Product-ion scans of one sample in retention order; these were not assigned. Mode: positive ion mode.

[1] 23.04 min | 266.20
100.0743 Th / 0.19; 101.9483 Th / 0.37; 118.9227 Th / 0.30; 133.9461 Th / 0.39; 134.9398 Th / 0.24; 179.9619 Th / 0.21; 187.0253 Th / 0.49; 196.0620 Th / 1.00; 249.9799 Th / 0.43; 251.9808 Th / 0.23

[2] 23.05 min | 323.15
152.9430 Th / 0.25; 163.9836 Th / 0.37; 170.9146 Th / 0.21; 179.9613 Th / 0.27; 196.0617 Th / 1.00; 218.0306 Th / 0.39; 234.0084 Th / 0.45; 249.9794 Th / 0.33; 251.9802 Th / 0.38; 253.9763 Th / 0.17

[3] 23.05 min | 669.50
58.0674 Th / 0.39; 123.1158 Th / 0.19; 196.0621 Th / 0.74; 218.0377 Th / 0.18; 234.0147 Th / 0.28; 342.2618 Th / 1.00; 343.2643 Th / 0.49; 413.0850 Th / 0.38; 429.0622 Th / 0.21; 445.0326 Th / 0.15

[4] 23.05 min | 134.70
50.9720 Th / 0.30; 58.9876 Th / 1.00; 62.9895 Th / 0.84; 72.9363 Th / 0.32; 73.9732 Th / 0.12; 74.9777 Th / 0.33; 75.9798 Th / 0.12; 81.9887 Th / 0.24; 82.9907 Th / 0.51; 84.9577 Th / 0.12

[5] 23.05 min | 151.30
55.9338 Th / 0.20; 57.9343 Th / 0.32; 59.9293 Th / 0.16; 61.0105 Th / 0.11; 62.9889 Th / 0.13; 71.9284 Th / 0.14; 72.9362 Th / 1.00; 87.9054 Th / 0.21; 102.9285 Th / 0.22; 116.9080 Th / 0.11

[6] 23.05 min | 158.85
56.9642 Th / 0.08; 57.9340 Th / 0.09; 58.0649 Th / 0.08; 61.0092 Th / 0.13; 62.0181 Th / 0.06; 62.9897 Th / 0.07; 63.9972 Th / 0.62; 79.0208 Th / 1.00; 119.9161 Th / 0.15; 120.9234 Th / 0.07

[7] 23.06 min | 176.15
55.9336 Th / 0.10; 56.9412 Th / 0.12; 57.9338 Th / 0.13; 72.9355 Th / 0.12; 79.0206 Th / 0.30; 101.0018 Th / 1.00; 101.9225 Th / 0.14; 102.9273 Th / 0.15; 132.9359 Th / 0.10; 134.9538 Th / 0.43

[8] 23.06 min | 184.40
79.0203 Th / 0.17; 84.9575 Th / 0.12; 100.9893 Th / 0.07; 102.9681 Th / 0.13; 108.0287 Th / 0.12; 118.9996 Th / 0.15; 130.9504 Th / 0.22; 174.0051 Th / 1.00; 175.0042 Th / 0.12; 181.9519 Th / 0.07

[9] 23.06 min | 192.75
56.0491 Th / 0.11; 70.0646 Th / 0.24; 100.0746 Th / 1.00; 114.0903 Th / 0.31; 118.9225 Th / 0.09; 152.0342 Th / 0.12; 174.0036 Th / 0.08; 175.0053 Th / 0.08; 176.0025 Th / 0.08; 189.9822 Th / 0.19

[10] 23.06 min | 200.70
57.9341 Th / 0.36; 79.0196 Th / 0.27; 100.0747 Th / 0.77; 101.0776 Th / 0.39; 119.9157 Th / 0.34; 120.9233 Th / 0.37; 135.9463 Th / 0.54; 137.9411 Th / 0.27; 197.0635 Th / 1.00; 198.0583 Th / 0.65

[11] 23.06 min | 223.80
100.0736 Th / 0.11; 103.0052 Th / 1.00; 105.0015 Th / 0.14; 127.9654 Th / 0.21; 128.9428 Th / 0.15; 130.9580 Th / 0.16; 142.9886 Th / 0.36; 146.9940 Th / 0.59; 174.9465 Th / 0.10; 196.0604 Th / 0.19

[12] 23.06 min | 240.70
58.0650 Th / 0.46; 81.0687 Th / 0.13; 85.9717 Th / 0.13; 148.9607 Th / 0.80; 150.9579 Th / 0.14; 163.9840 Th / 1.00; 164.9853 Th / 0.15; 165.9815 Th / 0.17; 196.0617 Th / 0.33; 218.0310 Th / 0.45

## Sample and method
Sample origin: Brachypodium distachyon
Mass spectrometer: TripleTOF 6600
Preparation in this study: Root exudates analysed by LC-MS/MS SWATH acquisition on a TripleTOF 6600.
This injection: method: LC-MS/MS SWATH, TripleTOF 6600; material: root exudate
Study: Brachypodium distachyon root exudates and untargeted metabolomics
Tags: Untargeted metabolomics
Repository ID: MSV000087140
